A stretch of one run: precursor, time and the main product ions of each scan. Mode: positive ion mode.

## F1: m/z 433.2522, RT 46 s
data = [(415.2365, 100.0), (416.2536, 66.4), (389.4001, 17.2), (387.3173, 15.4), (275.2613, 14.0), (373.1492, 13.5), (321.2203, 13.2), (313.2091, 11.8), (123.0411, 8.9), (211.0271, 7.9), (375.2999, 7.8), (401.0997, 7.7), (345.3307, 7.6), (177.0806, 7.1), (289.2339, 6.8), (127.1638, 6.8), (398.2087, 6.7), (323.0453, 6.7)]

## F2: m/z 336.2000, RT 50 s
data = [(319.1403, 100.0), (318.1939, 92.0), (301.0811, 44.4), (101.0573, 23.3), (122.9898, 21.5), (115.0224, 20.0), (112.9968, 18.9), (291.0167, 16.0), (278.1114, 15.1), (276.1452, 15.1), (273.0559, 13.9), (236.2701, 12.3), (308.3270, 10.6), (294.1418, 10.5), (95.1098, 10.3), (251.0300, 9.0), (188.8896, 8.1), (141.1436, 7.8)]

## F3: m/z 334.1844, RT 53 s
data = [(317.2144, 100.0), (97.0025, 35.3), (171.0811, 33.9), (101.0097, 28.3), (115.0427, 23.9), (316.1950, 23.5), (112.9736, 22.9), (167.0594, 21.5), (298.9730, 20.6), (148.9483, 17.8), (169.0302, 16.0), (98.9819, 15.9), (131.0835, 14.4), (109.0959, 14.4), (157.0538, 11.4), (110.9894, 10.8), (138.9382, 10.7), (154.9779, 9.9)]

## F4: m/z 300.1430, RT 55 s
data = [(283.1602, 100.0), (282.2442, 33.6), (265.2150, 6.6), (281.2591, 6.3), (254.1389, 5.7), (212.1587, 4.6), (253.0559, 3.7), (171.1348, 3.7), (264.2965, 3.6), (239.1570, 3.6), (240.2057, 3.5), (237.2895, 3.3), (242.1084, 2.7), (95.0754, 2.3), (225.2051, 2.2), (179.1874, 2.2), (256.2237, 2.1), (179.9882, 2.1)]

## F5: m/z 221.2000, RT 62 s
data = [(203.0600, 100.0), (175.0969, 21.0), (179.0619, 16.0), (161.1193, 13.7), (163.0809, 10.4), (165.1040, 10.3), (193.0825, 9.0), (133.0809, 7.3), (125.0393, 7.1), (123.1149, 6.5), (159.1264, 6.3), (113.0911, 5.8), (176.1348, 4.4), (111.0061, 4.3), (203.9623, 4.2), (177.1402, 3.5), (164.0258, 2.8), (150.9717, 2.7)]

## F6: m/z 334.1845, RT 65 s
data = [(317.2641, 100.0), (100.9819, 62.4), (171.0296, 46.4), (97.1050, 41.0), (299.0847, 38.6), (113.0012, 35.9), (114.9876, 33.0), (316.3548, 30.9), (148.9927, 30.5), (169.0579, 28.9), (109.0740, 28.6), (99.1130, 28.0), (167.0718, 25.1), (111.1010, 21.7), (156.9862, 20.6), (257.1222, 20.3), (123.1115, 16.2), (204.1878, 15.5)]

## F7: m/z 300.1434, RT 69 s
data = [(283.2090, 100.0), (282.2561, 37.0), (255.1734, 8.9), (265.2501, 5.5), (264.3057, 5.3), (241.2288, 5.2), (240.1889, 5.0), (109.1187, 4.5), (168.1336, 3.8), (256.1812, 3.7), (157.8333, 3.3), (224.1722, 3.1), (171.1391, 2.6), (257.1711, 2.3), (126.1186, 2.0), (259.0484, 1.9), (199.2536, 1.6), (93.0161, 1.5)]

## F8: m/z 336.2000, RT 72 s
data = [(318.2066, 100.0), (123.0802, 70.9), (204.1371, 69.5), (115.0738, 69.5), (101.0598, 65.8), (222.1468, 65.0), (164.1059, 59.1), (169.0845, 50.4), (318.2442, 48.6), (99.0439, 45.4), (277.0579, 44.7), (149.0958, 42.4)]

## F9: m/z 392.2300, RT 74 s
data = [(374.2314, 100.0), (375.2875, 82.0), (113.0442, 31.6), (357.2726, 29.9), (148.9268, 26.4), (280.2237, 25.3), (356.3374, 25.3), (99.0700, 22.9), (331.9175, 19.7), (123.0480, 19.2), (157.0800, 16.7), (341.3692, 16.4), (150.0507, 14.7), (384.0170, 14.2), (369.2730, 12.6), (315.1727, 12.3), (101.0800, 11.8), (287.2493, 11.7)]

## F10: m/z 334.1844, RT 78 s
data = [(317.1907, 100.0), (171.0620, 66.3), (101.0600, 47.8), (97.0589, 47.0), (114.9238, 41.2), (316.2207, 38.3), (168.9790, 34.2), (167.0593, 31.7), (148.9792, 29.8), (299.1264, 28.5), (112.9476, 24.9), (108.9813, 22.6), (123.0652, 21.6), (131.0681, 21.2), (99.0611, 20.0), (111.0576, 19.7), (157.0265, 18.6), (271.0627, 15.8)]

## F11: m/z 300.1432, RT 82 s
data = [(283.2293, 100.0), (282.2448, 40.1), (123.0411, 7.4), (255.2670, 6.3), (264.8915, 5.0), (240.1960, 4.6), (225.2431, 3.8), (113.0509, 3.4), (241.2565, 3.3), (201.8257, 2.7), (215.0625, 2.4), (195.0669, 2.4), (156.1004, 2.4), (179.0975, 2.3), (242.8571, 2.2), (165.1216, 2.1), (284.1406, 2.0), (152.0574, 1.9)]

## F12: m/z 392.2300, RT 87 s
data = [(375.1307, 100.0), (374.1700, 67.9), (357.2465, 38.6), (280.1704, 28.7), (113.0458, 23.4), (156.9674, 20.8), (148.9933, 20.2), (332.2271, 19.9), (329.2455, 17.4), (99.1298, 15.1), (347.3336, 11.3), (96.9707, 10.9), (341.2498, 10.6), (346.3290, 10.1), (171.1829, 9.8), (333.1079, 9.8), (305.3570, 9.1), (286.9597, 9.0)]

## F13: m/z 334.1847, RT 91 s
data = [(317.1209, 100.0), (170.9939, 48.2), (97.0149, 43.8), (316.3169, 42.0), (100.9923, 41.8), (169.0140, 35.0), (114.9802, 33.1), (112.9730, 32.3), (299.0309, 29.5), (148.9726, 25.6), (110.9804, 19.8), (156.9547, 18.5), (109.0449, 16.8), (123.0004, 15.0), (271.0307, 14.8), (155.0619, 14.2), (140.9896, 13.8), (166.9653, 13.5)]

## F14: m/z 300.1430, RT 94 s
data = [(283.1728, 100.0), (282.2196, 51.4), (212.2695, 9.0), (254.2691, 7.9), (255.2180, 6.4), (256.1382, 4.2), (200.1869, 4.0), (242.1828, 4.0), (258.1593, 3.5), (169.0409, 3.5), (194.1791, 3.4), (188.1295, 3.1), (100.0398, 2.9), (283.9789, 2.9), (264.2051, 2.8), (240.2052, 2.7), (210.1336, 2.6), (175.1829, 2.4)]

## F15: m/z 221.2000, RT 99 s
data = [(203.0279, 100.0), (175.1687, 20.4), (193.0627, 18.5), (161.1227, 18.4), (163.0791, 15.2), (111.0269, 10.9), (204.0551, 10.5), (179.1043, 9.4), (109.0297, 9.3), (165.0415, 8.8), (185.0809, 7.2), (178.2312, 6.3), (135.0492, 5.7), (177.1401, 5.0), (113.0142, 4.6), (123.0116, 3.5), (159.0745, 3.5), (137.1152, 3.2)]

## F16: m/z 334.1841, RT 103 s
data = [(317.2010, 100.0), (113.0040, 42.5), (97.0698, 41.2), (101.0447, 37.6), (171.1397, 35.4), (169.0309, 35.0), (115.0105, 30.9), (111.0177, 25.3), (316.3313, 25.2), (108.9994, 23.5), (299.2447, 20.8), (148.9747, 20.2), (99.0053, 18.9), (256.9856, 18.6), (155.1262, 17.3), (123.0822, 15.9), (141.0388, 14.8), (157.1207, 14.8)]

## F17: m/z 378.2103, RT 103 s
data = [(123.0800, 100.0), (99.0437, 96.5), (97.0641, 94.9), (111.0800, 76.0), (142.0981, 54.9), (131.0697, 53.7), (360.1838, 49.9), (239.9525, 38.5), (341.6918, 35.8), (115.0741, 35.3), (290.3321, 34.4), (348.6887, 32.3), (224.1359, 31.6), (233.9456, 30.8)]

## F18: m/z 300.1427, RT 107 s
data = [(283.2116, 100.0), (282.1114, 36.5), (255.1515, 8.0), (265.0891, 6.0), (212.0703, 5.9), (254.1708, 5.4), (237.1190, 4.9), (215.0338, 4.7), (243.1240, 4.6), (240.1567, 4.5), (258.1684, 4.4), (151.8934, 3.8), (268.1443, 3.4), (229.2706, 3.3), (264.0851, 3.1), (272.2417, 3.1), (123.1040, 2.8), (207.1795, 2.8)]

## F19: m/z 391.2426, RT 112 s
data = [(374.2864, 100.0), (375.1842, 73.4), (357.2327, 38.2), (329.2899, 31.9), (149.0133, 22.7), (347.1418, 22.6), (333.1817, 19.2), (157.0346, 18.9), (334.2156, 18.6), (280.1804, 17.9), (332.1607, 17.5), (356.0930, 17.5), (137.1589, 17.2), (115.1310, 15.8), (351.1541, 15.4), (149.9437, 15.3), (121.0468, 14.4), (348.4032, 14.2)]

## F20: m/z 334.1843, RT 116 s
data = [(317.2065, 100.0), (101.0001, 46.1), (171.0861, 35.7), (97.0495, 33.6), (169.0769, 32.9), (112.9677, 32.1), (316.2713, 28.0), (109.0413, 25.2), (115.0736, 22.9), (299.2617, 22.5), (149.0782, 21.6), (167.0918, 19.7), (123.0754, 19.1), (98.9832, 18.2), (111.0613, 17.8), (130.9772, 15.5), (204.1523, 14.8), (141.0683, 14.1)]

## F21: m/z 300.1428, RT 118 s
data = [(283.2612, 100.0), (282.1780, 36.4), (254.2637, 14.6), (264.2828, 11.3), (265.1914, 8.8), (242.2137, 5.7), (168.0230, 5.3), (241.0431, 5.1), (246.1610, 4.9), (212.1532, 4.6), (226.2518, 4.1), (239.9166, 3.5), (137.0369, 3.5), (221.9738, 3.4), (190.1946, 3.1), (272.3253, 2.6), (196.1145, 2.5), (256.7162, 2.5)]

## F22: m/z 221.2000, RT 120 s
data = [(203.0211, 100.0), (179.0005, 24.7), (165.1649, 14.7), (163.0423, 13.7), (161.1294, 12.6), (175.1233, 11.7), (193.1299, 10.4), (176.9906, 9.7), (133.0692, 8.4), (125.0035, 8.2), (112.9870, 7.7), (151.0172, 6.6), (109.0904, 6.5), (157.0216, 4.1), (121.0539, 4.0), (147.0792, 3.5), (204.0186, 3.4), (143.0385, 2.9)]

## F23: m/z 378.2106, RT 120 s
data = [(99.0438, 100.0), (141.0899, 81.0), (97.0647, 67.4), (123.0800, 53.2), (101.0596, 47.7), (115.0750, 46.0), (113.0590, 45.8), (194.0814, 43.3), (188.0224, 42.6), (360.1299, 42.2), (360.2422, 40.2), (360.1741, 40.1), (142.0975, 37.8), (195.8107, 37.3), (153.1147, 35.3), (202.8632, 34.3)]

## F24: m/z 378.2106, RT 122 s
data = [(360.2326, 100.0), (361.1528, 91.5), (99.0508, 45.0), (343.2084, 44.8), (97.0934, 31.6), (111.1483, 26.0), (123.1055, 23.5), (248.0697, 23.1), (115.0245, 22.1), (101.1183, 17.7), (141.1164, 16.4), (155.0653, 15.3), (332.3179, 15.0), (250.0916, 14.7), (157.1155, 14.1), (320.2707, 14.0), (113.0519, 13.8), (315.2076, 13.3)]

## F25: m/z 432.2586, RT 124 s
data = [(415.2131, 100.0), (416.2086, 78.5), (373.1224, 29.0), (375.2614, 20.5), (323.0028, 15.7), (397.2634, 15.2), (387.3021, 13.6), (389.1050, 13.5), (359.1323, 12.0), (321.1259, 11.9), (388.2884, 10.3), (123.0009, 10.2), (303.2076, 10.1), (345.2081, 9.8), (374.0576, 7.4), (355.2954, 7.1), (141.0899, 7.0), (371.2679, 7.0)]

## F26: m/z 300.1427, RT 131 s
data = [(283.1707, 100.0), (282.1471, 52.6), (255.2379, 19.3), (264.1315, 14.3), (254.3200, 13.3), (170.1816, 6.9), (179.1075, 5.7), (242.0591, 5.3), (190.1532, 4.5), (127.1588, 4.3), (172.9480, 4.1), (225.0433, 4.1), (169.0641, 3.7), (241.1597, 3.6), (168.1219, 3.4), (180.9873, 3.2), (144.8556, 3.2), (143.0959, 3.1)]

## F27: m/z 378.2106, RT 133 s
data = [(144.0630, 100.0), (97.0641, 87.9), (99.0435, 82.8), (141.0904, 79.9), (123.0800, 66.0), (115.0750, 63.9), (279.9751, 46.1), (142.0978, 41.0), (113.0588, 39.8), (95.0852, 39.3), (131.0692, 38.1), (101.0592, 37.9), (109.0650, 35.4), (110.0161, 29.5), (360.2163, 26.2), (223.2588, 26.1), (360.2824, 24.8), (261.9138, 23.9)]

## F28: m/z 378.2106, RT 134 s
data = [(360.2124, 100.0), (361.1764, 93.2), (97.0931, 29.8), (122.9385, 29.0), (99.0223, 25.5), (315.1612, 25.1), (112.9828, 21.8), (318.2306, 19.6), (115.0628, 18.8), (141.0066, 16.6), (342.4100, 16.2), (109.0983, 15.4), (157.0587, 14.9), (343.1584, 14.3), (111.0043, 13.4), (183.0693, 12.7), (101.0742, 12.3), (94.9751, 12.2)]

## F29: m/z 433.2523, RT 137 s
data = [(416.2699, 100.0), (415.2922, 92.3), (345.3678, 28.9), (313.1631, 25.6), (387.4355, 19.6), (389.2494, 18.3), (141.1398, 17.2), (398.3281, 17.0), (388.2659, 16.9), (275.1912, 16.5), (323.0907, 16.2), (373.2671, 15.4), (320.9603, 14.5), (334.9828, 12.1), (375.2184, 11.0), (289.2429, 10.8), (391.3392, 9.7), (319.2281, 9.2)]

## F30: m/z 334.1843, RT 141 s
data = [(317.1914, 100.0), (171.0697, 56.9), (316.2465, 50.1), (114.9996, 47.8), (96.9768, 44.9), (101.0545, 38.9), (113.0037, 38.8), (299.0692, 35.2), (108.9738, 34.8), (169.0352, 29.7), (167.1089, 27.8), (148.9737, 22.8), (123.0732, 22.3), (157.0569, 19.7), (99.0808, 19.5), (289.1090, 19.1), (130.9799, 16.9), (271.1469, 16.5)]

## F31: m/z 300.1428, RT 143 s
data = [(283.0902, 100.0), (282.0910, 28.6), (255.0900, 10.2), (254.1264, 7.7), (268.1556, 4.4), (240.0598, 4.0), (265.1900, 3.7), (211.0591, 3.0), (212.2301, 2.6), (151.0551, 2.5), (241.1981, 2.2), (199.2137, 2.1), (239.0766, 2.0), (174.0499, 1.9), (269.2669, 1.8), (223.1418, 1.8), (258.2010, 1.8), (166.0509, 1.8)]

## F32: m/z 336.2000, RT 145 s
data = [(318.2123, 100.0), (319.1968, 73.8), (115.0211, 25.4), (122.9878, 22.2), (301.2405, 20.3), (300.3466, 17.2), (169.0323, 16.6), (97.0562, 14.2), (101.0340, 13.2), (112.9722, 12.3), (99.0422, 10.8), (157.0982, 9.3), (294.3424, 8.8), (137.1345, 8.7), (292.2009, 8.6), (222.2012, 7.9), (125.0801, 7.5), (277.2629, 6.8)]

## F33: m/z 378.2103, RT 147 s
data = [(360.3149, 100.0), (361.1757, 69.8), (112.9965, 37.1), (157.1045, 33.3), (99.0739, 31.7), (343.2755, 26.9), (97.0340, 25.6), (332.2689, 25.6), (319.9951, 23.9), (110.9380, 22.9), (101.0655, 21.1), (248.1574, 20.5), (123.0640, 19.5), (115.0452, 19.0), (333.2273, 18.1), (369.4015, 13.8), (318.1398, 13.6), (154.9379, 13.4)]

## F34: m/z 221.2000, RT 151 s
data = [(163.1363, 100.0), (175.1703, 69.7), (179.1552, 63.4), (161.1854, 48.3), (193.1227, 39.2), (165.0693, 30.9), (125.0853, 28.5), (133.0809, 28.3), (137.1084, 24.8), (139.0851, 21.8), (147.0508, 14.7), (121.1217, 13.7), (109.0786, 12.0), (113.0694, 11.2), (149.8246, 11.1), (110.9986, 11.0), (123.0304, 9.6), (189.1248, 9.1)]

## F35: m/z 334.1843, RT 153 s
data = [(317.1815, 100.0), (171.0621, 62.3), (316.1039, 51.1), (97.0786, 46.9), (100.9847, 43.1), (169.0430, 38.8), (113.0148, 37.4), (114.9644, 34.9), (149.0339, 33.1), (299.2044, 28.5), (123.0434, 24.6), (167.0342, 24.3), (98.9911, 23.5), (257.1175, 19.6), (110.9767, 19.3), (155.0962, 18.8), (140.9968, 18.5), (108.9818, 16.3)]

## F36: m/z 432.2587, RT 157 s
data = [(416.2979, 100.0), (415.2737, 60.8), (351.0448, 30.9), (345.3503, 22.5), (375.1216, 19.8), (321.0067, 19.3), (373.2110, 16.7), (398.2725, 15.7), (289.0569, 15.0), (275.2221, 14.1), (323.0034, 13.7), (397.1067, 13.7), (329.0569, 10.1), (333.2861, 9.5), (271.0933, 9.5), (371.2599, 9.4), (348.0217, 9.3), (389.1714, 8.6)]

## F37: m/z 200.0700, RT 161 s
data = [(158.0199, 100.0), (182.0750, 21.5), (140.0941, 21.3), (138.9673, 18.9), (154.0682, 5.9), (183.1979, 5.8), (168.0750, 5.2), (158.9975, 5.1), (99.0110, 3.9), (97.9009, 2.6), (141.0331, 2.1), (143.9547, 1.8), (125.0736, 1.6), (87.0992, 1.3)]

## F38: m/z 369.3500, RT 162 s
data = [(243.1837, 100.0), (351.1404, 94.7), (287.1413, 84.3), (233.1432, 79.7), (161.0726, 79.2), (135.0827, 77.8), (147.0679, 74.9), (259.2032, 67.7), (257.1721, 52.6), (203.1705, 52.5), (189.1093, 51.4), (215.1824, 43.9), (273.2046, 43.9), (175.0175, 40.5), (229.1062, 39.0), (149.1090, 37.0), (205.2287, 36.7), (219.1757, 35.9)]

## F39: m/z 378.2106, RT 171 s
data = [(99.0435, 100.0), (97.0645, 88.2), (123.0803, 72.0), (115.0750, 49.9), (128.9543, 48.7), (111.0799, 47.1), (303.1903, 33.8), (101.0577, 33.8), (126.8917, 33.8), (91.9473, 32.4), (360.2566, 29.4), (289.9585, 28.0)]

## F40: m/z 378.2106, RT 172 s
data = [(360.2298, 100.0), (98.9663, 56.7), (361.1168, 47.5), (318.0469, 33.3), (115.0650, 32.4), (97.0300, 25.8), (343.2159, 25.2), (110.9662, 24.7), (156.9437, 23.5), (140.9740, 22.5), (123.0299, 19.4), (155.0226, 19.2), (315.2400, 17.2), (332.1758, 14.5), (109.0675, 14.1), (112.9575, 14.0), (101.0530, 13.9), (355.2027, 13.3)]

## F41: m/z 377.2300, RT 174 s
data = [(219.0227, 100.0), (123.0802, 77.8), (289.1388, 73.6), (341.1747, 72.8), (279.0511, 61.5), (123.1175, 60.4), (315.1947, 59.6), (125.0950, 57.0), (359.1693, 52.4)]

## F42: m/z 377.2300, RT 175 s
data = [(359.2363, 100.0), (317.1447, 31.9), (360.2867, 21.7), (341.4109, 10.7), (333.2622, 9.5), (331.3065, 9.2), (289.3581, 7.4), (247.2414, 7.1), (123.0273, 6.9), (196.9539, 6.1), (319.0030, 6.0), (189.1039, 5.7), (335.0734, 5.5), (292.0315, 5.4), (195.1073, 4.8), (273.2047, 4.5), (99.1378, 4.3), (125.0564, 4.0)]

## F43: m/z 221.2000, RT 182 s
data = [(203.0209, 100.0), (179.1426, 39.4), (161.0434, 38.8), (175.1399, 23.6), (163.1154, 20.3), (193.0497, 13.4), (112.9975, 9.2), (165.1044, 8.1), (125.0541, 7.3), (121.0307, 6.6), (111.0477, 6.2), (147.0403, 6.1), (151.0909, 5.6), (159.0280, 5.5), (177.1234, 5.4), (109.0365, 5.3), (185.0871, 4.7), (198.9399, 4.3)]

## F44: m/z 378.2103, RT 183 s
data = [(97.0643, 100.0), (99.0435, 99.4), (123.0801, 95.0), (141.0902, 85.7), (113.0591, 69.9), (111.0800, 53.9), (101.0594, 52.7), (110.0923, 38.6), (153.9654, 38.6), (337.1353, 37.7), (115.0752, 35.7), (300.1372, 34.5), (360.1230, 33.7), (159.1239, 31.7), (268.1486, 30.8), (360.2820, 30.5), (170.8423, 29.7), (360.1844, 28.8)]

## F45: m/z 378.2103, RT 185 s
data = [(360.2158, 100.0), (361.2148, 57.6), (99.1050, 43.8), (123.0321, 28.5), (318.1988, 26.9), (343.2360, 24.3), (111.1423, 23.7), (113.0231, 22.7), (141.1441, 21.3), (97.0471, 21.2), (333.2796, 18.8), (157.0803, 17.3), (153.0829, 15.1), (342.3038, 15.0), (320.2501, 14.0), (319.1331, 13.3), (248.1597, 12.0), (115.0815, 11.6)]

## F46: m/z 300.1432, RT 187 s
data = [(283.1613, 100.0), (282.1275, 37.1), (255.1391, 10.9), (265.1874, 9.6), (237.0405, 7.2), (263.9964, 5.8), (240.1811, 5.5), (241.0646, 5.5), (242.1799, 4.0), (254.2114, 3.7), (212.0983, 3.7), (225.1570, 3.3), (258.1928, 2.7), (211.2363, 2.5), (169.0757, 2.2), (125.1194, 2.2), (121.1225, 2.2), (156.0263, 2.1)]

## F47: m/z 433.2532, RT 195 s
data = [(415.2150, 100.0), (416.2121, 64.4), (320.9757, 30.5), (373.1706, 20.1), (288.9434, 16.8), (375.3041, 16.1), (345.1716, 15.9), (391.2799, 12.1), (389.2891, 11.4), (387.2548, 9.5), (370.2455, 9.1), (210.9720, 8.9), (355.1644, 8.7), (322.8964, 8.5), (281.0870, 8.5), (351.0533, 8.1), (123.1085, 8.0), (359.0880, 7.9)]

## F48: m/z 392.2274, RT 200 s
data = [(374.3491, 100.0), (375.2444, 90.5), (357.1968, 58.1), (351.1559, 29.0), (332.2654, 26.8), (112.9557, 24.7), (99.0366, 24.1), (149.0616, 20.9), (356.3103, 20.0), (341.3408, 19.0), (157.0831, 17.2), (280.2811, 16.7), (279.2401, 12.6), (149.9921, 12.5), (123.1112, 11.8), (315.1700, 10.3), (333.1659, 10.2), (189.1362, 9.8)]

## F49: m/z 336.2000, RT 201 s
data = [(319.1385, 100.0), (318.1698, 68.3), (301.0669, 30.4), (123.0325, 20.2), (115.0182, 18.3), (300.2231, 17.6), (278.1759, 17.4), (276.0436, 17.2), (97.0741, 13.7), (248.2216, 13.5), (113.0117, 13.2), (98.9842, 12.4), (277.0636, 10.4), (189.1088, 9.9), (273.0851, 9.8), (222.1801, 8.6), (168.9899, 7.5), (111.0694, 7.5)]

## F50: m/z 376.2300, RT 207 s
data = [(359.1577, 100.0), (341.0691, 71.2), (358.2329, 37.7), (157.0247, 22.8), (98.9888, 14.5), (331.2461, 12.5), (313.1108, 12.3), (169.0094, 10.2), (97.1277, 10.1), (299.3594, 9.8), (125.0621, 9.7), (111.0759, 8.6), (122.9478, 8.2), (112.9535, 7.7), (141.0646, 6.7), (115.0142, 6.7), (246.0737, 6.6), (215.0573, 6.6)]

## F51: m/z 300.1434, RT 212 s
data = [(283.1524, 100.0), (282.1259, 34.2), (254.0063, 10.1), (255.2506, 7.0), (223.0738, 6.8), (169.1418, 5.9), (265.1056, 5.2), (236.1815, 4.6), (241.7524, 4.2), (284.1413, 4.2), (212.1314, 4.1), (264.1178, 3.8), (225.1280, 3.5), (256.9846, 3.2), (99.0113, 2.9), (237.8441, 2.9), (155.9811, 2.7), (168.0293, 2.7)]

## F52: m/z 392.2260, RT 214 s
data = [(374.1947, 100.0), (375.1703, 62.3), (357.2296, 41.8), (148.9945, 28.7), (157.0336, 28.3), (280.2202, 26.2), (113.0741, 23.9), (356.2677, 22.4), (329.1678, 19.7), (351.1886, 18.3), (169.0497, 14.9), (334.2624, 14.8), (97.0980, 12.8), (98.9639, 12.5), (384.2456, 10.9), (335.2699, 10.2), (220.2306, 9.0), (369.1384, 8.9)]

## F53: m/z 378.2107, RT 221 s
data = [(97.0642, 100.0), (115.0747, 77.4), (99.0435, 65.5), (141.0898, 63.4), (123.0799, 56.7), (360.2214, 41.6), (113.0593, 38.9), (101.0590, 37.9), (347.3631, 34.4), (139.0732, 32.7), (95.0851, 32.2), (169.8108, 31.8), (249.8549, 31.8), (214.2162, 30.5), (110.0931, 30.3), (355.8111, 29.2), (101.0394, 28.2), (148.0815, 25.4)]

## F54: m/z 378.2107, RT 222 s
data = [(360.1310, 100.0), (361.1482, 99.7), (99.0215, 40.3), (248.1516, 36.6), (141.0898, 30.5), (96.9992, 30.2), (115.0461, 29.3), (342.2575, 25.3), (320.1520, 24.4), (142.0503, 23.9), (111.1034, 20.2), (113.0035, 19.7), (157.0186, 16.5), (343.2151, 16.3), (318.0901, 14.7), (301.0342, 14.3), (171.0153, 13.6), (191.0511, 11.5)]

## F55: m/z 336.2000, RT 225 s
data = [(319.2469, 100.0), (318.2440, 97.5), (115.0199, 33.5), (301.2764, 29.9), (113.0334, 17.3), (123.0650, 17.0), (278.1924, 13.6), (97.0793, 13.3), (169.0107, 13.1), (238.8616, 12.8), (110.9657, 11.6), (277.1378, 11.4), (291.3011, 11.2), (269.2323, 10.9), (101.0654, 10.1), (197.9215, 9.6), (99.1335, 9.5), (131.0763, 8.9)]

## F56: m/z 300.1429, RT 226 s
data = [(283.1249, 100.0), (282.1393, 45.9), (255.2906, 10.4), (254.1177, 6.6), (240.1318, 5.0), (265.1533, 4.7), (240.9875, 4.5), (242.0513, 3.9), (169.0999, 3.5), (213.0846, 3.4), (223.0951, 3.0), (258.2649, 2.6), (140.0631, 2.6), (264.0688, 2.3), (269.3204, 2.1), (199.9736, 2.0), (210.8326, 2.0), (272.1404, 1.9)]

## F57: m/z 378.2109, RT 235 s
data = [(360.1609, 100.0), (361.1071, 70.7), (99.0487, 45.2), (343.1919, 33.8), (141.0559, 31.7), (314.9358, 28.8), (157.0016, 24.7), (115.0705, 24.7), (111.0219, 20.3), (332.2210, 19.6), (97.0540, 19.5), (248.1396, 17.2), (101.0072, 15.6), (318.9190, 15.1), (320.0144, 14.7), (333.1559, 14.6), (123.0396, 14.4), (153.0570, 13.8)]

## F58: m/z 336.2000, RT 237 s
data = [(319.1250, 100.0), (318.1764, 83.6), (301.2346, 41.5), (115.0305, 25.8), (300.3557, 20.6), (278.1259, 16.7), (101.1044, 13.7), (123.0749, 13.3), (168.9946, 12.7), (291.2023, 12.5), (131.0769, 11.1), (251.0519, 11.0), (97.0754, 10.9), (164.0317, 9.6), (113.0941, 9.4), (292.2209, 8.9), (276.2950, 7.9), (95.0785, 7.7)]

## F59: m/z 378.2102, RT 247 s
data = [(360.3017, 100.0), (361.2469, 50.4), (123.1028, 31.1), (343.3448, 27.2), (342.3040, 24.6), (99.0623, 24.4), (248.2800, 24.2), (113.1538, 22.0), (157.1891, 19.2), (101.0506, 18.2), (155.0856, 17.9), (141.0480, 17.8), (318.1696, 16.1), (111.0528, 14.6), (290.2926, 14.1), (319.1761, 13.6), (333.2677, 12.2), (115.0569, 12.0)]

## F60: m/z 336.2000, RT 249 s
data = [(318.2056, 100.0), (101.0594, 66.3), (318.1674, 48.1), (138.0902, 46.8), (318.2418, 46.0), (164.1055, 38.9), (123.0801, 38.6), (222.1485, 37.7), (95.0860, 34.0), (115.0749, 32.2), (99.0437, 31.6), (131.0704, 30.1), (101.9523, 26.8), (110.8997, 26.6), (96.0354, 26.1), (273.9509, 26.0), (233.7629, 25.5), (184.0193, 24.4)]

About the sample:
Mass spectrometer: LTQ Velos ETD
Method: LC-MS/MS lipidomics, positive mode
Run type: blank
Study: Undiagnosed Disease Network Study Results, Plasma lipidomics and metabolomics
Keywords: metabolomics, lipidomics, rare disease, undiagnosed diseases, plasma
